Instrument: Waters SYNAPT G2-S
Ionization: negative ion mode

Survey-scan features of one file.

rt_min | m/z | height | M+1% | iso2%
6.46 | 459.223 | 2.0e3 | - | -
6.46 | 239.165 | 1.6e3 | - | -
6.46 | 299.186 | 1.2e3 | - | -
6.46 | 423.165 | 1.1e3 | - | -
6.46 | 216.909 | 1.1e3 | - | -
6.46 | 381.191 | 1.1e3 | - | -
6.46 | 248.900 | 8.6e2 | - | -
6.46 | 461.240 | 6.6e2 | - | -
6.52 | 378.158 | 1.9e3 | - | -
6.52 | 389.218 | 1.6e3 | - | -
6.52 | 200.498 | 1.4e3 | - | -
6.52 | 367.176 | 1.3e3 | - | -
6.52 | 313.166 | 1.1e3 | - | -
6.52 | 602.226 | 8.5e2 | - | -
6.52 | 281.175 | 7.9e2 | - | -
6.52 | 145.931 | 6.6e2 | - | -
6.52 | 238.891 | 5.7e2 | - | -
6.60 | 349.166 | 1.8e3 | 31 | -
6.60 | 467.193 | 1.8e3 | - | -
6.60 | 388.179 | 1.6e3 | - | -
6.60 | 362.162 | 1.4e3 | - | -
6.60 | 367.139 | 1.4e3 | - | -
6.60 | 418.226 | 1.4e3 | - | -
6.60 | 311.151 | 1.4e3 | - | -
6.60 | 191.020 | 5.5e2 | - | -
6.60 | 239.129 | 5.4e2 | - | -
6.60 | 279.159 | 4.5e2 | - | -
6.60 | 371.243 | 4.3e2 | - | -
6.60 | 232.976 | 3.6e2 | - | -
6.66 | 403.233 | 1.9e3 | - | -
6.66 | 386.163 | 1.8e3 | - | -
6.66 | 529.133 | 1.3e3 | - | -
6.66 | 279.124 | 1.3e3 | - | -
6.66 | 339.182 | 8.8e2 | - | -
6.66 | 347.186 | 4.7e2 | - | -
6.66 | 459.217 | 4.4e2 | - | -
6.66 | 239.903 | 3.9e2 | - | -
6.74 | 509.238 | 1.7e3 | - | -
6.74 | 362.145 | 1.4e3 | - | -
6.74 | 283.191 | 1.0e3 | - | -
